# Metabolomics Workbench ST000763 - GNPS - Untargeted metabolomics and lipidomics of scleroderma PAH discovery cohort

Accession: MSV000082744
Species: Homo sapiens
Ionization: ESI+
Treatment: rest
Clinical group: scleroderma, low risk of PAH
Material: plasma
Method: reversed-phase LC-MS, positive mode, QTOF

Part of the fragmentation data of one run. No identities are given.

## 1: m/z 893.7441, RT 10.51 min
Product m/z | Relative intensity [%]
:--- | :---
893.7529 | 100
858.6954 | 20
828.6588 | 14
577.5117 | 13
551.4946 | 8
59.0617 | 5
576.3830 | 4
833.7203 | 4
876.7381 | 4
575.3726 | 2
589.5026 | 2
323.0928 | 2
625.4942 | 2
576.3536 | 2
806.5652 | 2
601.4945 | 2
597.4857 | 2
800.6060 | 2
324.0992 | 2
60.0861 | 1
828.7004 | 1
295.0645 | 1

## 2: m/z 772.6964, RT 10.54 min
Product m/z | Relative intensity [%]
:--- | :---
772.6936 | 100
100.1131 | 23
344.1979 | 4
343.1964 | 4
369.3485 | 2
184.0734 | 2
83.0890 | 2
55.0584 | 1
370.3620 | 1

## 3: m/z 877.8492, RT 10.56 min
Product m/z | Relative intensity [%]
:--- | :---
578.5182 | 100
604.5347 | 88
577.5150 | 79
603.5311 | 62
576.5045 | 32
580.5341 | 27
575.5013 | 19
579.5316 | 16
860.7760 | 15
606.5490 | 7
265.2523 | 5
874.9974 | 4
605.5501 | 3
266.2558 | 3
339.2894 | 2
239.2366 | 2

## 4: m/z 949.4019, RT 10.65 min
Product m/z | Relative intensity [%]
:--- | :---
949.4003 | 100
644.9384 | 34
645.9428 | 20
612.8873 | 13
613.8965 | 6
613.8757 | 3
643.9477 | 1
102.1298 | 1
88.1128 | 1
646.9265 | 1

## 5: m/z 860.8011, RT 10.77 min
Product m/z | Relative intensity [%]
:--- | :---
860.7919 | 100
587.5344 | 56
565.5461 | 23
563.5395 | 18
603.5404 | 16
575.5049 | 16
577.5133 | 13
843.7832 | 11
561.5208 | 10
589.5502 | 10
565.5748 | 9
843.7562 | 8
573.4860 | 8
601.5173 | 8
761.5658 | 5
759.5656 | 5
589.5826 | 5
559.5002 | 4
537.5223 | 2
825.7906 | 2
591.5497 | 2
565.5099 | 2

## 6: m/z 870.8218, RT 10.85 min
Product m/z | Relative intensity [%]
:--- | :---
870.8253 | 100
582.5420 | 41
581.5380 | 32
583.5450 | 27
580.5362 | 11
573.4856 | 2
579.5309 | 2
575.4991 | 2
853.7330 | 1
599.5059 | 1
597.4846 | 1

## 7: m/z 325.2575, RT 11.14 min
Product m/z | Relative intensity [%]
:--- | :---
88.1127 | 100
238.1559 | 20
223.1060 | 18
242.1835 | 17
181.0651 | 14
196.1427 | 14
264.9842 | 13
222.9693 | 11
127.0904 | 11
224.1422 | 11
208.1702 | 8
196.1053 | 7
224.1050 | 7
265.1115 | 7
102.1303 | 6
283.1316 | 6
283.1803 | 6
84.0827 | 6
220.9800 | 5
182.1239 | 4
283.1615 | 3
84.0875 | 3

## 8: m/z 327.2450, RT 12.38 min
Product m/z | Relative intensity [%]
:--- | :---
98.9849 | 100
174.9916 | 66
251.0000 | 62
88.1138 | 23
215.0254 | 23
152.0616 | 19
251.0464 | 14
233.0368 | 12
153.0699 | 11
266.9893 | 11
310.1774 | 9
228.0939 | 8
100.1129 | 5
168.0593 | 5
240.1340 | 5
240.1685 | 5
155.0830 | 4
229.1004 | 4
77.0403 | 4
227.0848 | 4
268.1315 | 3
89.1162 | 3

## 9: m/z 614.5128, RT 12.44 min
Product m/z | Relative intensity [%]
:--- | :---
614.5128 | 100
100.1123 | 22
579.3745 | 9
563.3406 | 7
281.0134 | 6
597.3860 | 3
295.0286 | 3
597.4486 | 2
579.5322 | 2
549.3267 | 2
266.9967 | 2
252.9812 | 2
309.0442 | 1
551.3012 | 1
83.0870 | 1
309.0825 | 1
596.3898 | 1

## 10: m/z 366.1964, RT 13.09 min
Product m/z | Relative intensity [%]
:--- | :---
279.0931 | 100
88.1133 | 39
366.1992 | 34
201.0453 | 12
223.1066 | 5
331.2496 | 4
324.1893 | 3
282.1815 | 2

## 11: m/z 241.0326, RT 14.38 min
Product m/z | Relative intensity [%]
:--- | :---
180.9780 | 100
98.9759 | 29
140.0021 | 19
223.9773 | 8
241.0363 | 6
181.0226 | 5
128.0898 | 5
196.9656 | 5
200.0582 | 4
127.0857 | 4
158.9971 | 4
121.9674 | 3
222.9059 | 3
85.0406 | 2
181.9827 | 2
200.0224 | 2

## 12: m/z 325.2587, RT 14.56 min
Product m/z | Relative intensity [%]
:--- | :---
88.1131 | 100
325.2595 | 85
238.1560 | 17
223.1084 | 16
283.1674 | 13
264.9892 | 13
242.1856 | 11
181.0590 | 7
196.1404 | 7
84.0822 | 6
100.1137 | 6
241.1259 | 5
127.0860 | 5
224.1059 | 5
182.0867 | 4
224.1755 | 4
242.1504 | 4
308.2661 | 3
208.1713 | 3
266.1476 | 3
220.9721 | 3
308.1669 | 3

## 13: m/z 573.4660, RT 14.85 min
Product m/z | Relative intensity [%]
:--- | :---
573.4643 | 100
59.0630 | 23
513.1839 | 2
261.1084 | 2
513.1990 | 2
513.2247 | 1
455.2146 | 1
453.1768 | 1
88.1106 | 1
100.1146 | 1

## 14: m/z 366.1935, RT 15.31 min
Product m/z | Relative intensity [%]
:--- | :---
279.0927 | 100
88.1132 | 41
201.0460 | 11
223.1071 | 4
282.1832 | 3
331.2543 | 2
296.9152 | 2
331.9546 | 2
263.0188 | 2

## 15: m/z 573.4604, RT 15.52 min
Product m/z | Relative intensity [%]
:--- | :---
573.4633 | 100
59.0629 | 20
455.2236 | 1
513.1661 | 1
453.1803 | 1
513.1821 | 1
490.2681 | 1
453.2284 | 1
266.9988 | 1

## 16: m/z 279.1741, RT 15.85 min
Product m/z | Relative intensity [%]
:--- | :---
98.9761 | 100
149.0225 | 82
159.0325 | 68
158.9963 | 54
201.0461 | 43
219.0539 | 25
219.0904 | 17
88.1132 | 13
205.0849 | 9
158.0119 | 5
173.0515 | 4
219.0179 | 4
121.0284 | 3
54.9886 | 2
218.9361 | 2

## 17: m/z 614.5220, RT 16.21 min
Product m/z | Relative intensity [%]
:--- | :---
614.5152 | 100
100.1127 | 23
579.3740 | 9
563.3427 | 8
281.0131 | 6
579.5336 | 3
295.0286 | 3
597.4609 | 2
266.9973 | 2
549.3228 | 2
252.9849 | 2
597.3843 | 1
83.0872 | 1
309.0839 | 1
309.0476 | 1
238.9608 | 1
224.9531 | 1
551.3079 | 1
55.0553 | 1

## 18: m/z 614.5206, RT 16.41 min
Product m/z | Relative intensity [%]
:--- | :---
614.5139 | 100
100.1130 | 22
579.3694 | 8
563.3409 | 7
281.0126 | 6
597.3816 | 3
295.0302 | 2
549.3242 | 2
252.9832 | 2
597.4636 | 2
83.0882 | 1
579.5325 | 1
266.9954 | 1
309.0448 | 1
551.2985 | 1
313.2762 | 1
521.2526 | 1
133.0854 | 1
238.9690 | 1

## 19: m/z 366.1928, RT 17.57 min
Product m/z | Relative intensity [%]
:--- | :---
279.0929 | 100
88.1130 | 40
201.0463 | 12
223.1080 | 4
331.9531 | 2

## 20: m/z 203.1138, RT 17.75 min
Product m/z | Relative intensity [%]
:--- | :---
82.9997 | 100
143.0558 | 79
101.0091 | 61
203.1134 | 37
143.0182 | 21
101.9497 | 15
98.0972 | 14
102.0905 | 11
143.0391 | 10
161.9659 | 9
162.0070 | 8
102.1292 | 7
142.9774 | 6
162.0307 | 6
161.0933 | 6
125.0238 | 5
190.0405 | 5
186.1038 | 5
161.0681 | 5
116.0718 | 4
102.9584 | 4
123.0795 | 4

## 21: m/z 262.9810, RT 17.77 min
Product m/z | Relative intensity [%]
:--- | :---
262.9815 | 100
104.9932 | 38
143.0549 | 17
203.1120 | 14
203.0751 | 13
101.0086 | 12
143.0202 | 10
82.9980 | 9
132.1387 | 7
180.9774 | 5
101.9498 | 5
162.0082 | 3
142.9758 | 3
98.9768 | 3
105.0296 | 3
203.0323 | 3
181.0118 | 2
204.9759 | 2
222.0636 | 2
205.0141 | 2
86.0961 | 1
88.1155 | 1

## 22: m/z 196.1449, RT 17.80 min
Product m/z | Relative intensity [%]
:--- | :---
196.1445 | 100
154.0980 | 49
154.9762 | 39
112.0479 | 28
113.9496 | 19
154.0608 | 18
179.0948 | 17
137.1167 | 8
161.0901 | 8
137.1045 | 7
71.9420 | 5
178.1381 | 5
88.1103 | 5
69.9626 | 4
84.0828 | 3
136.0685 | 3
89.1160 | 2

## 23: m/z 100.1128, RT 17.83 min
Product m/z | Relative intensity [%]
:--- | :---
55.0580 | 100
83.0879 | 71
100.1142 | 59
53.0431 | 4

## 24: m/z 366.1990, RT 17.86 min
Product m/z | Relative intensity [%]
:--- | :---
279.0926 | 100
366.1980 | 22
88.1126 | 21
201.0455 | 13
314.9215 | 10
223.1062 | 10
282.1754 | 7
348.9731 | 7
324.1929 | 6
296.9149 | 5
181.0608 | 4
264.1304 | 4
100.1150 | 4
127.0843 | 4
254.8988 | 3
283.1325 | 3
196.1065 | 3
331.9478 | 3
283.1700 | 2
164.9183 | 2
84.0838 | 2

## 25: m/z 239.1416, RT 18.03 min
Product m/z | Relative intensity [%]
:--- | :---
239.1414 | 100
197.0917 | 17
163.0754 | 13
170.0800 | 8
127.0496 | 8
110.0221 | 6
155.0464 | 6
154.0858 | 4
128.0357 | 4
127.0890 | 4
84.0815 | 4
197.1452 | 3
84.0467 | 3
152.0698 | 3
105.0368 | 3
197.1243 | 3
169.0988 | 2
155.0883 | 2
59.0535 | 2
152.9132 | 2
114.0313 | 2
180.9719 | 2

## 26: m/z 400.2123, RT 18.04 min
Product m/z | Relative intensity [%]
:--- | :---
88.1130 | 100
400.2111 | 96
88.0770 | 78
339.9762 | 26
74.0989 | 24
256.9632 | 23
271.1546 | 20
280.0895 | 19
257.9551 | 16
180.9774 | 13
383.2802 | 12
100.1155 | 9
279.9313 | 7
338.9623 | 7
212.0963 | 6
383.1863 | 6
168.0687 | 5
298.9669 | 5
280.9725 | 5
233.9046 | 4
355.1152 | 3

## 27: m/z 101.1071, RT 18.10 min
Product m/z | Relative intensity [%]
:--- | :---
84.0907 | 100
56.0605 | 78
55.0575 | 55
59.0631 | 50
83.0865 | 12
60.0469 | 7
54.0432 | 4
53.0422 | 4
82.9984 | 3

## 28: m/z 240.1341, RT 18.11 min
Product m/z | Relative intensity [%]
:--- | :---
240.1350 | 100
127.0866 | 48
85.0413 | 26
180.9798 | 14
198.0871 | 10
198.1229 | 6
195.1203 | 5
114.0272 | 3
181.1051 | 3
223.1147 | 3
223.1506 | 3
112.0352 | 3
155.1208 | 2
180.1109 | 2
98.9766 | 2
138.9710 | 2
156.0408 | 2
153.0680 | 2
158.0070 | 2
149.0216 | 2
85.0856 | 2
84.0819 | 2

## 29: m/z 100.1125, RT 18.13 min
Product m/z | Relative intensity [%]
:--- | :---
55.0581 | 100
83.0880 | 74
100.1144 | 61
53.0425 | 4

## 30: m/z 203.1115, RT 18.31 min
Product m/z | Relative intensity [%]
:--- | :---
82.9989 | 100
143.0567 | 89
101.0091 | 58
203.1132 | 29
143.0164 | 21
143.0337 | 11
162.0354 | 8
161.9722 | 6
101.9512 | 6
102.0939 | 6
111.0025 | 5
100.9765 | 5
101.9733 | 5
143.0842 | 4
186.1161 | 4
186.0770 | 4
102.9667 | 4
128.9549 | 3
125.0190 | 3
98.0891 | 3
173.1128 | 3
168.1096 | 3

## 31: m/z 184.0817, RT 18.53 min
Product m/z | Relative intensity [%]
:--- | :---
82.9988 | 100
124.0250 | 65
101.0084 | 57
143.0550 | 49
184.0812 | 32
84.0825 | 14
101.1071 | 13
101.9502 | 9
142.0995 | 7
59.0624 | 7
142.0591 | 6
111.0059 | 6
143.0193 | 5
142.1312 | 4
101.9616 | 4
